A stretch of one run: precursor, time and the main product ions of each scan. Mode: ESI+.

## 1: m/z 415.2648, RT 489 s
#质荷比 | 相对强度
115.053 | 13
118.053 | 11
119.043 | 999
120.059 | 37
126.943 | 36
133.048 | 187
134.022 | 18
150.984 | 20
206.897 | 18
207.928 | 12
217.082 | 20
234.865 | 11
246.945 | 17
247.885 | 35
251.012 | 11
258.979 | 48
276.978 | 81
278.162 | 18
278.987 | 114
294.909 | 218
295.854 | 25
370.959 | 13
381.116 | 13
383.084 | 11
394.978 | 18
396.867 | 114
396.994 | 29

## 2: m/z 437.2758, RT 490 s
#质荷比 | 相对强度
145.084 | 16
161.178 | 19
165.084 | 19
168.959 | 88
184.990 | 17
239.928 | 15
242.866 | 40
243.959 | 27
258.955 | 23
261.084 | 33
264.990 | 12
265.959 | 31
301.176 | 14
302.053 | 41
302.982 | 999
304.005 | 145
332.053 | 18
332.835 | 48
337.271 | 15
359.803 | 13
361.056 | 12
386.959 | 12
387.148 | 63
387.866 | 54
389.178 | 20
390.897 | 16
391.090 | 14
394.928 | 31
407.087 | 141
408.108 | 42
408.928 | 31
409.121 | 26
416.709 | 13
417.949 | 42
418.919 | 38
419.991 | 29

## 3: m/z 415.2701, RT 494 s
#质荷比 | 相对强度
115.101 | 44
117.016 | 24
119.050 | 999
120.075 | 76
127.002 | 56
133.052 | 127
134.031 | 15
144.931 | 22
151.042 | 36
157.039 | 12
191.024 | 20
198.956 | 11
206.901 | 17
242.272 | 12
246.888 | 33
251.972 | 13
258.888 | 14
276.973 | 130
277.946 | 15
278.974 | 58
294.941 | 187
296.022 | 11
343.883 | 20
353.959 | 11
394.934 | 15
396.984 | 161
398.046 | 24

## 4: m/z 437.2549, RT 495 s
#质荷比 | 相对强度
159.022 | 74
224.021 | 65
231.866 | 57
256.960 | 37
273.985 | 57
275.116 | 52
289.709 | 56
302.950 | 999
303.993 | 125
319.022 | 37
331.991 | 56
349.020 | 66
351.866 | 35
354.959 | 46
376.988 | 68
378.070 | 60
384.928 | 37
391.006 | 80
394.241 | 56
394.897 | 147
395.189 | 64
396.382 | 95
396.838 | 49
399.090 | 74
401.107 | 87
402.862 | 63
407.042 | 81
407.991 | 90
408.982 | 73
409.185 | 49
414.336 | 48
417.044 | 144
418.017 | 61
419.086 | 181
420.073 | 143
434.710 | 36

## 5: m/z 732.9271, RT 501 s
#质荷比 | 相对强度
232.925 | 154
243.866 | 65
302.946 | 72
310.983 | 80
316.183 | 70
318.106 | 999
319.207 | 150
435.115 | 146
436.969 | 292
437.713 | 70
453.000 | 131
466.936 | 156
524.928 | 81
526.998 | 111
528.991 | 76
569.072 | 75
599.072 | 77
599.866 | 75
604.966 | 110
629.991 | 70
643.089 | 108
658.138 | 126
659.303 | 65
668.367 | 72
683.078 | 172
686.928 | 99
689.055 | 139
695.254 | 89
700.887 | 171
701.268 | 76
713.319 | 93
714.157 | 88
714.913 | 108
715.261 | 102
715.451 | 73
716.270 | 84

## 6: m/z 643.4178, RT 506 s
#质荷比 | 相对强度
202.993 | 52
228.902 | 198
230.021 | 14
232.995 | 17
243.085 | 13
322.740 | 11
329.871 | 12
362.987 | 13
375.428 | 14
433.952 | 18
434.931 | 38
435.834 | 16
436.809 | 12
448.987 | 11
451.024 | 14
452.900 | 999
453.916 | 243
455.009 | 19
466.975 | 14
511.022 | 18
528.789 | 12
540.085 | 11
548.897 | 12
575.147 | 15
588.272 | 10
593.022 | 21
597.241 | 16
607.084 | 17
623.191 | 15
624.178 | 14
625.105 | 42
632.183 | 14

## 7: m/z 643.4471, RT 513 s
#质荷比 | 相对强度
228.947 | 235
246.922 | 47
275.188 | 37
303.048 | 73
303.834 | 37
378.179 | 54
387.868 | 35
432.086 | 43
433.085 | 45
434.903 | 84
436.878 | 70
450.918 | 73
452.923 | 999
453.882 | 120
474.180 | 37
508.178 | 33
508.979 | 31
510.179 | 35
517.260 | 36
577.897 | 38
593.039 | 31
596.558 | 40
597.072 | 34
599.680 | 41
607.167 | 43
608.967 | 32
610.090 | 36
610.834 | 41
611.060 | 38
612.108 | 36
614.054 | 37
615.480 | 32
623.107 | 46
625.036 | 75
625.231 | 44
626.219 | 40

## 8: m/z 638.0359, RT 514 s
#质荷比 | 相对强度
203.959 | 130
206.981 | 999
228.954 | 145
256.797 | 236
259.991 | 222
325.803 | 229
343.959 | 196
396.960 | 117
399.081 | 189
400.945 | 274
405.772 | 150
416.679 | 163
457.024 | 138
509.024 | 143
522.146 | 161
526.975 | 169
538.618 | 191
558.709 | 156
560.053 | 148
572.916 | 128
574.492 | 164
578.428 | 174
587.958 | 263
591.266 | 167
592.156 | 181
593.140 | 419
605.225 | 355
606.137 | 205
607.045 | 582
607.195 | 194
613.025 | 174
614.724 | 179
618.463 | 140
619.203 | 129
620.212 | 422
636.428 | 217

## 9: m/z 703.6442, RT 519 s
#质荷比 | 相对强度
240.084 | 19
256.855 | 16
308.066 | 18
348.866 | 18
366.974 | 30
376.892 | 23
422.980 | 17
434.961 | 23
436.864 | 20
469.022 | 20
495.099 | 16
502.055 | 24
525.053 | 15
561.201 | 23
580.054 | 23
605.426 | 17
623.260 | 17
629.054 | 17
642.182 | 20
645.147 | 17
650.047 | 16
653.128 | 90
654.102 | 103
656.301 | 25
661.116 | 17
668.664 | 20
669.148 | 18
669.335 | 16
680.866 | 22
683.729 | 27
684.380 | 32
684.581 | 20
685.109 | 999
686.125 | 465
687.127 | 56
701.437 | 19

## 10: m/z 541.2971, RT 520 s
#质荷比 | 相对强度
259.995 | 187
288.772 | 107
346.924 | 156
350.959 | 93
379.111 | 131
389.136 | 249
390.188 | 106
395.178 | 115
401.990 | 99
403.897 | 111
405.169 | 96
406.022 | 156
406.310 | 103
407.074 | 419
408.189 | 372
409.128 | 587
419.146 | 101
424.093 | 123
424.688 | 205
465.002 | 115
478.352 | 131
481.053 | 125
481.949 | 94
488.147 | 98
491.116 | 124
496.121 | 193
506.236 | 107
508.179 | 236
508.983 | 999
509.903 | 296
512.094 | 112
514.195 | 197
522.219 | 217
523.223 | 244
524.243 | 161
529.827 | 147

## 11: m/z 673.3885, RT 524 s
#质荷比 | 相对强度
228.917 | 719
229.870 | 65
237.056 | 74
295.067 | 97
372.804 | 90
434.041 | 61
434.813 | 185
435.041 | 72
435.798 | 74
436.909 | 162
448.922 | 231
450.901 | 238
452.932 | 999
453.901 | 410
464.973 | 123
466.939 | 222
523.303 | 66
526.648 | 66
575.329 | 139
594.147 | 82
597.090 | 83
603.084 | 60
608.022 | 65
611.095 | 70
613.258 | 64
628.199 | 77
629.080 | 111
636.306 | 63
639.031 | 78
640.116 | 84
641.048 | 241
641.454 | 89
642.051 | 104
653.386 | 118
654.516 | 59
655.097 | 205

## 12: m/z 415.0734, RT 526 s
#质荷比 | 相对强度
119.049 | 999
120.012 | 93
133.014 | 76
190.974 | 72
199.084 | 59
206.973 | 59
207.955 | 86
216.945 | 64
217.184 | 40
228.897 | 38
231.084 | 39
246.867 | 37
258.823 | 47
271.129 | 49
273.054 | 42
276.989 | 77
278.841 | 59
279.054 | 62
294.954 | 200
296.210 | 38
314.929 | 78
321.150 | 38
326.928 | 62
332.976 | 48
339.963 | 35
350.866 | 39
355.155 | 36
369.005 | 53
370.990 | 47
373.240 | 37
378.028 | 88
379.152 | 42
394.801 | 95
395.970 | 73
396.976 | 153
398.820 | 35

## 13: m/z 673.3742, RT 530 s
#质荷比 | 相对强度
206.945 | 706
260.116 | 665
337.068 | 273
366.835 | 247
378.117 | 263
393.081 | 538
411.898 | 309
434.941 | 524
436.837 | 260
447.045 | 359
448.127 | 289
449.145 | 327
452.911 | 999
483.272 | 240
483.803 | 239
529.022 | 320
536.959 | 271
539.198 | 392
542.023 | 242
554.459 | 334
584.245 | 254
611.376 | 279
627.147 | 323
628.252 | 300
630.147 | 766
630.679 | 243
635.200 | 433
639.093 | 478
641.014 | 734
643.187 | 314
648.333 | 260
651.439 | 417
654.324 | 433
654.956 | 333
655.245 | 431
656.209 | 717

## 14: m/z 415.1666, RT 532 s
#质荷比 | 相对强度
116.959 | 44
119.044 | 999
120.061 | 85
126.930 | 64
133.018 | 178
136.869 | 36
144.956 | 80
209.053 | 31
217.866 | 32
222.772 | 37
228.958 | 39
231.022 | 36
245.053 | 39
246.991 | 61
259.013 | 39
265.115 | 57
276.958 | 239
279.025 | 135
287.084 | 35
294.341 | 95
294.962 | 222
308.741 | 47
309.932 | 53
318.943 | 38
339.072 | 39
349.834 | 36
357.023 | 35
367.952 | 41
369.105 | 46
384.054 | 74
394.967 | 91
395.137 | 55
396.053 | 40
397.129 | 246
398.021 | 77
408.365 | 40

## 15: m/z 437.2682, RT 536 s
#质荷比 | 相对强度
170.959 | 181
181.990 | 230
197.178 | 198
201.084 | 237
206.928 | 183
229.025 | 171
238.993 | 304
245.148 | 160
250.870 | 224
253.803 | 183
262.928 | 185
265.147 | 222
278.914 | 753
287.115 | 299
288.991 | 176
293.115 | 186
302.089 | 750
302.888 | 999
311.811 | 187
331.005 | 292
335.928 | 217
345.991 | 180
363.047 | 345
389.116 | 245
389.866 | 234
390.968 | 533
393.056 | 470
401.115 | 231
403.242 | 227
407.046 | 546
417.004 | 622
417.946 | 185
418.206 | 211
419.137 | 621
420.095 | 175
420.309 | 188

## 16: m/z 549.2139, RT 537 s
#质荷比 | 相对强度
188.991 | 250
228.803 | 210
232.897 | 209
236.053 | 257
274.834 | 214
281.866 | 354
332.866 | 356
349.127 | 203
356.990 | 257
358.871 | 363
363.084 | 241
366.116 | 270
397.867 | 188
400.898 | 199
422.897 | 448
451.044 | 507
474.059 | 329
478.080 | 279
484.969 | 261
488.926 | 356
490.119 | 202
494.050 | 248
502.921 | 316
506.040 | 197
508.866 | 469
513.125 | 292
514.179 | 222
514.496 | 293
516.083 | 200
516.493 | 289
528.997 | 388
530.321 | 274
530.592 | 220
531.011 | 234
532.401 | 999
547.336 | 331

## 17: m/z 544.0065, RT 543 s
#质荷比 | 相对强度
206.945 | 36
209.014 | 70
229.034 | 50
237.895 | 39
249.928 | 70
287.042 | 37
289.036 | 36
308.091 | 79
332.989 | 61
334.914 | 38
347.058 | 50
363.047 | 74
365.053 | 78
391.073 | 342
391.196 | 52
392.186 | 141
393.089 | 181
401.978 | 37
408.298 | 38
409.128 | 999
410.063 | 145
411.067 | 80
479.064 | 49
483.132 | 245
486.834 | 35
497.898 | 42
501.959 | 45
506.139 | 75
507.185 | 44
509.742 | 42
511.152 | 80
512.078 | 36
524.178 | 241
525.277 | 81
526.251 | 113
527.083 | 38

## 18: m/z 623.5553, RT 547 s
#质荷比 | 相对强度
206.950 | 30
241.081 | 60
337.178 | 28
350.915 | 66
364.744 | 40
369.011 | 300
370.020 | 59
371.865 | 45
380.928 | 22
397.053 | 25
405.039 | 24
423.008 | 999
423.899 | 120
441.027 | 109
477.087 | 324
478.043 | 72
479.027 | 23
495.169 | 376
496.101 | 111
527.991 | 40
533.044 | 59
540.053 | 30
551.117 | 398
552.070 | 119
552.231 | 74
553.143 | 38
562.742 | 26
564.147 | 27
569.130 | 548
570.153 | 109
570.897 | 31
590.000 | 30
593.123 | 23
603.149 | 25
604.205 | 64
614.428 | 22

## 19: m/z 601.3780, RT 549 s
#质荷比 | 相对强度
188.993 | 66
201.059 | 309
245.144 | 105
310.901 | 89
328.812 | 98
329.969 | 120
377.026 | 74
383.017 | 169
400.468 | 83
401.015 | 999
440.273 | 78
455.091 | 71
498.924 | 130
511.109 | 132
525.022 | 97
529.056 | 499
529.835 | 99
535.867 | 67
540.428 | 67
541.084 | 77
546.151 | 119
553.153 | 75
556.001 | 122
557.238 | 78
564.210 | 66
565.033 | 89
567.866 | 73
571.132 | 101
581.051 | 123
582.120 | 77
582.600 | 66
583.099 | 607
584.456 | 135
585.492 | 92
596.586 | 147
599.147 | 67

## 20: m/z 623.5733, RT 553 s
#质荷比 | 相对强度
335.117 | 210
355.928 | 246
369.052 | 480
381.804 | 236
384.084 | 186
394.178 | 180
396.932 | 726
415.068 | 251
422.978 | 935
423.976 | 301
443.928 | 491
456.298 | 236
477.169 | 396
480.904 | 366
481.055 | 239
495.122 | 193
496.137 | 197
502.772 | 181
507.555 | 219
538.116 | 200
551.093 | 999
553.022 | 451
560.878 | 178
564.042 | 207
569.292 | 462
570.190 | 241
576.172 | 627
586.335 | 196
588.147 | 314
591.131 | 522
593.395 | 203
596.213 | 270
599.022 | 269
604.058 | 294
605.224 | 710
621.320 | 291

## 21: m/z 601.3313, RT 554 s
#质荷比 | 相对强度
200.822 | 240
201.104 | 334
256.808 | 424
303.053 | 231
319.209 | 263
334.993 | 428
336.897 | 267
376.060 | 233
376.959 | 243
401.063 | 905
413.116 | 210
414.996 | 390
429.165 | 604
459.029 | 223
466.804 | 333
471.990 | 232
478.086 | 310
485.741 | 261
488.709 | 248
491.133 | 496
497.007 | 242
509.304 | 216
527.272 | 245
529.079 | 665
535.835 | 299
554.005 | 258
565.400 | 345
567.936 | 453
569.290 | 316
576.647 | 271
580.798 | 290
582.026 | 317
582.458 | 332
583.324 | 266
584.233 | 999
595.553 | 538

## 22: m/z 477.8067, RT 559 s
#质荷比 | 相对强度
202.926 | 91
228.842 | 84
253.121 | 110
271.047 | 999
271.834 | 42
272.072 | 53
273.057 | 30
291.147 | 44
306.125 | 201
315.053 | 36
322.997 | 33
323.997 | 41
337.054 | 82
338.200 | 49
340.953 | 49
344.866 | 36
351.275 | 35
366.928 | 32
371.003 | 36
373.804 | 37
380.928 | 32
385.741 | 37
396.897 | 36
403.970 | 34
411.835 | 35
415.897 | 36
420.022 | 47
441.115 | 50
443.959 | 36
445.940 | 66
451.367 | 35
453.430 | 40
459.150 | 79
459.924 | 87
460.131 | 131
461.107 | 79

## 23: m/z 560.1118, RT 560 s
#质荷比 | 相对强度
204.990 | 15
209.147 | 16
220.995 | 16
239.107 | 18
249.005 | 21
282.962 | 23
285.043 | 18
301.052 | 33
363.255 | 25
364.132 | 22
367.087 | 18
373.031 | 19
381.184 | 17
391.113 | 999
392.134 | 199
407.057 | 35
409.158 | 204
410.140 | 68
416.150 | 16
425.115 | 47
427.152 | 112
428.156 | 18
501.158 | 17
506.221 | 17
511.826 | 23
512.105 | 19
513.020 | 20
514.185 | 16
524.174 | 33
537.520 | 16
539.343 | 15
540.166 | 112
540.854 | 16
542.201 | 838
543.131 | 109
543.305 | 18

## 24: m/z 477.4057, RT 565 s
#质荷比 | 相对强度
176.991 | 294
219.865 | 329
245.053 | 265
253.159 | 375
258.834 | 232
262.709 | 292
271.072 | 999
284.897 | 229
303.051 | 202
323.959 | 204
332.073 | 257
335.060 | 222
337.053 | 246
345.147 | 246
349.003 | 202
372.956 | 476
374.048 | 237
384.976 | 209
415.015 | 455
415.928 | 241
424.961 | 371
428.880 | 451
434.116 | 220
435.027 | 633
436.024 | 306
439.401 | 579
441.008 | 399
441.237 | 222
441.498 | 222
443.024 | 393
447.137 | 273
457.121 | 206
458.104 | 712
458.863 | 281
459.156 | 426
460.207 | 801

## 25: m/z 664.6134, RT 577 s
#质荷比 | 相对强度
234.951 | 56
277.068 | 158
278.084 | 62
299.020 | 34
314.897 | 32
321.020 | 148
364.053 | 43
378.116 | 33
437.145 | 31
441.107 | 45
447.290 | 33
472.031 | 39
504.902 | 43
535.128 | 160
536.062 | 40
536.309 | 37
543.084 | 49
543.524 | 34
551.193 | 206
552.199 | 74
553.218 | 39
559.188 | 55
603.221 | 75
607.332 | 387
608.311 | 85
616.389 | 46
616.810 | 35
617.365 | 32
625.522 | 37
633.590 | 66
644.215 | 42
645.077 | 97
645.403 | 35
647.289 | 999
647.838 | 35
648.399 | 141

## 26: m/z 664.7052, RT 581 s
#质荷比 | 相对强度
209.082 | 56
265.005 | 63
268.876 | 72
277.013 | 275
278.104 | 59
292.959 | 64
323.070 | 58
353.745 | 58
383.088 | 136
494.834 | 57
495.127 | 74
496.226 | 91
501.863 | 90
522.305 | 104
529.286 | 94
535.112 | 97
551.276 | 365
552.181 | 274
575.740 | 56
586.023 | 55
604.362 | 117
605.588 | 57
607.299 | 903
608.318 | 220
609.333 | 59
616.084 | 65
617.177 | 79
631.518 | 58
632.257 | 67
633.121 | 67
645.259 | 151
646.773 | 64
647.365 | 999
648.207 | 192
648.475 | 73
653.399 | 65

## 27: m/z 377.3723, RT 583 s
#质荷比 | 相对强度
130.924 | 160
134.988 | 93
141.022 | 140
142.079 | 449
147.115 | 153
155.039 | 239
157.049 | 856
159.077 | 412
159.959 | 161
161.100 | 110
171.037 | 999
182.864 | 289
185.179 | 183
195.022 | 125
196.837 | 180
197.079 | 125
210.991 | 154
249.000 | 584
251.235 | 122
252.891 | 105
256.990 | 146
275.026 | 105
275.927 | 79
279.053 | 81
284.164 | 176
284.928 | 241
291.117 | 195
293.060 | 406
293.990 | 107
305.928 | 134
320.834 | 145
324.271 | 81
324.899 | 107
358.980 | 213
360.994 | 111
361.684 | 104

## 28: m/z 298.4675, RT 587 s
#质荷比 | 相对强度
111.095 | 101
155.052 | 150
158.171 | 629
175.989 | 104
179.935 | 541
180.987 | 36
209.115 | 107
221.009 | 238
227.084 | 459
240.085 | 238
248.990 | 245
253.959 | 339
260.867 | 191
263.053 | 637
270.100 | 343
271.104 | 20
278.022 | 371
279.033 | 999
279.903 | 833
280.890 | 292
282.240 | 295

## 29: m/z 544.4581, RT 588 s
#质荷比 | 相对强度
194.881 | 27
237.047 | 33
239.035 | 96
250.988 | 32
254.983 | 34
257.116 | 37
257.980 | 36
265.060 | 62
267.027 | 121
283.108 | 31
285.026 | 87
291.087 | 39
292.898 | 28
295.031 | 40
309.155 | 32
311.097 | 29
363.153 | 47
365.141 | 96
375.164 | 104
381.157 | 161
382.167 | 59
391.128 | 164
392.135 | 54
393.152 | 757
394.177 | 112
402.001 | 120
403.100 | 37
409.128 | 999
410.120 | 339
411.116 | 383
412.059 | 28
427.212 | 30
456.079 | 36
525.219 | 48
526.228 | 486
527.210 | 282

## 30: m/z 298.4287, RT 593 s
#质荷比 | 相对强度
165.053 | 547
177.115 | 312
179.929 | 888
185.824 | 33
196.147 | 423
223.022 | 332
224.875 | 15
234.955 | 80
241.084 | 646
244.990 | 320
248.927 | 202
250.989 | 144
263.073 | 44
278.020 | 195
279.813 | 724
280.020 | 709
281.032 | 999
281.222 | 682
285.229 | 46

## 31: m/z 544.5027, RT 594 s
#质荷比 | 相对强度
220.991 | 84
239.050 | 160
251.126 | 79
264.975 | 68
267.069 | 224
267.993 | 107
282.951 | 73
285.020 | 297
285.927 | 88
290.987 | 67
303.139 | 86
320.209 | 69
325.066 | 118
327.085 | 79
337.046 | 65
338.993 | 128
375.151 | 181
381.199 | 70
391.123 | 124
393.120 | 471
394.027 | 89
402.905 | 65
408.814 | 374
409.125 | 999
410.122 | 248
411.133 | 352
420.992 | 69
426.980 | 102
513.167 | 87
519.175 | 87
524.208 | 120
525.221 | 181
526.224 | 273
527.158 | 373
528.070 | 214
534.894 | 64

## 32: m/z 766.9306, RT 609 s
#质荷比 | 相对强度
220.981 | 13
235.015 | 20
247.062 | 20
254.963 | 34
265.032 | 26
278.994 | 18
284.000 | 13
291.068 | 159
298.965 | 26
308.979 | 31
315.042 | 19
317.117 | 38
319.222 | 13
323.027 | 19
327.003 | 14
335.107 | 71
336.109 | 14
342.963 | 17
353.033 | 45
397.056 | 19
424.799 | 16
440.867 | 18
441.076 | 33
469.044 | 15
485.160 | 38
529.259 | 22
573.315 | 12
578.340 | 14
602.803 | 12
617.235 | 13
623.239 | 32
661.353 | 45
662.245 | 13
705.459 | 68
749.409 | 999
750.398 | 227

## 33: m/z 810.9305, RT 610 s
#质荷比 | 相对强度
234.951 | 26
247.042 | 42
265.046 | 14
267.058 | 19
283.021 | 28
289.099 | 16
291.103 | 216
292.081 | 27
299.084 | 36
308.980 | 34
317.092 | 33
323.026 | 15
335.054 | 150
343.084 | 26
352.974 | 20
378.281 | 23
387.034 | 32
397.024 | 31
425.045 | 18
441.080 | 33
469.146 | 14
484.952 | 16
513.293 | 26
529.220 | 42
530.209 | 18
535.241 | 14
661.264 | 18
667.266 | 28
705.380 | 52
706.402 | 41
706.578 | 15
749.476 | 81
792.334 | 15
792.639 | 20
793.459 | 999
794.437 | 336

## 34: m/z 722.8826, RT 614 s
#质荷比 | 相对强度
218.872 | 15
234.999 | 34
237.068 | 18
247.080 | 60
248.085 | 18
255.007 | 22
265.015 | 39
289.104 | 18
291.107 | 190
299.005 | 32
308.918 | 27
317.152 | 20
323.030 | 19
334.882 | 21
335.106 | 36
335.862 | 18
343.013 | 50
352.821 | 19
353.030 | 31
361.053 | 21
371.090 | 16
387.035 | 38
396.951 | 24
422.031 | 15
440.962 | 31
469.205 | 15
485.139 | 41
529.192 | 17
561.092 | 14
573.238 | 24
579.243 | 42
617.307 | 65
661.265 | 36
704.827 | 30
705.397 | 999
706.365 | 209

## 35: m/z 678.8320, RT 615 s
#质荷比 | 相对强度
218.980 | 10
220.904 | 19
234.983 | 21
247.177 | 32
254.957 | 13
264.958 | 30
273.147 | 10
279.020 | 45
291.110 | 206
292.181 | 17
299.065 | 21
308.969 | 29
314.968 | 11
316.928 | 18
322.884 | 10
323.115 | 15
333.069 | 14
335.124 | 62
353.025 | 29
359.078 | 13
377.905 | 13
396.944 | 23
402.952 | 12
469.250 | 13
529.287 | 19
530.241 | 17
535.191 | 60
573.213 | 30
574.275 | 16
617.022 | 12
617.415 | 30
618.242 | 25
660.492 | 12
661.354 | 999
662.314 | 217

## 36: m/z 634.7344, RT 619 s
#质荷比 | 相对强度
176.943 | 20
209.055 | 12
217.007 | 15
221.118 | 33
247.063 | 25
254.990 | 16
261.041 | 12
263.041 | 11
265.042 | 16
273.106 | 11
291.077 | 102
292.115 | 32
298.875 | 10
308.968 | 14
326.967 | 11
335.062 | 108
336.012 | 17
353.026 | 14
402.923 | 13
424.977 | 13
485.154 | 11
491.086 | 62
529.222 | 50
530.184 | 14
573.218 | 35
574.215 | 14
617.317 | 999
618.286 | 235

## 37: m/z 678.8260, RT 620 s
#质荷比 | 相对强度
208.924 | 14
220.962 | 23
235.061 | 25
283.115 | 23
289.145 | 29
291.148 | 104
292.098 | 24
307.011 | 14
308.891 | 12
322.935 | 30
327.024 | 13
335.058 | 101
336.099 | 24
342.976 | 15
360.954 | 11
378.167 | 12
378.978 | 13
387.047 | 10
396.854 | 19
397.876 | 14
440.928 | 20
448.048 | 11
513.074 | 12
529.314 | 10
534.616 | 10
535.053 | 27
535.240 | 16
536.129 | 23
573.232 | 43
599.312 | 17
617.366 | 56
641.286 | 13
660.601 | 17
661.333 | 999
662.023 | 15
662.352 | 146

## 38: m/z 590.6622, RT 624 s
#质荷比 | 相对强度
177.011 | 17
220.987 | 16
235.004 | 26
254.999 | 36
264.916 | 20
279.032 | 12
291.135 | 186
292.157 | 32
317.135 | 13
323.007 | 18
335.081 | 80
336.076 | 19
359.034 | 13
403.005 | 11
447.033 | 95
448.058 | 12
485.205 | 48
529.199 | 33
530.235 | 14
572.612 | 29
573.263 | 999
574.261 | 203

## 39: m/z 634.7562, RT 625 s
#质荷比 | 相对强度
177.077 | 31
189.029 | 12
209.065 | 13
210.968 | 12
212.040 | 10
235.030 | 18
247.120 | 16
255.008 | 20
261.139 | 11
265.027 | 15
279.053 | 20
291.106 | 135
292.058 | 29
296.753 | 11
299.067 | 11
309.000 | 28
317.053 | 18
335.071 | 97
336.071 | 27
403.066 | 18
425.236 | 15
441.021 | 10
491.110 | 96
492.122 | 22
529.236 | 44
530.270 | 15
573.261 | 57
616.545 | 14
617.316 | 999
618.275 | 221

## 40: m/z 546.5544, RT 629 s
#质荷比 | 相对强度
247.140 | 12
291.175 | 37
292.060 | 14
315.082 | 11
334.805 | 28
335.094 | 41
336.056 | 17
359.021 | 18
377.196 | 22
379.285 | 12
393.170 | 18
403.047 | 117
404.056 | 22
441.080 | 13
528.439 | 13
529.213 | 999
530.174 | 259

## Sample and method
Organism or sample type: Fungi
Mass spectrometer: amaZon X
Preparation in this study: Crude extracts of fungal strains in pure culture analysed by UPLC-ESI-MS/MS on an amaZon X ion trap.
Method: UPLC-ESI-MS/MS, amaZon X
Material: crude extract of pure fungal culture
Setting: root endosphere isolate
Dataset: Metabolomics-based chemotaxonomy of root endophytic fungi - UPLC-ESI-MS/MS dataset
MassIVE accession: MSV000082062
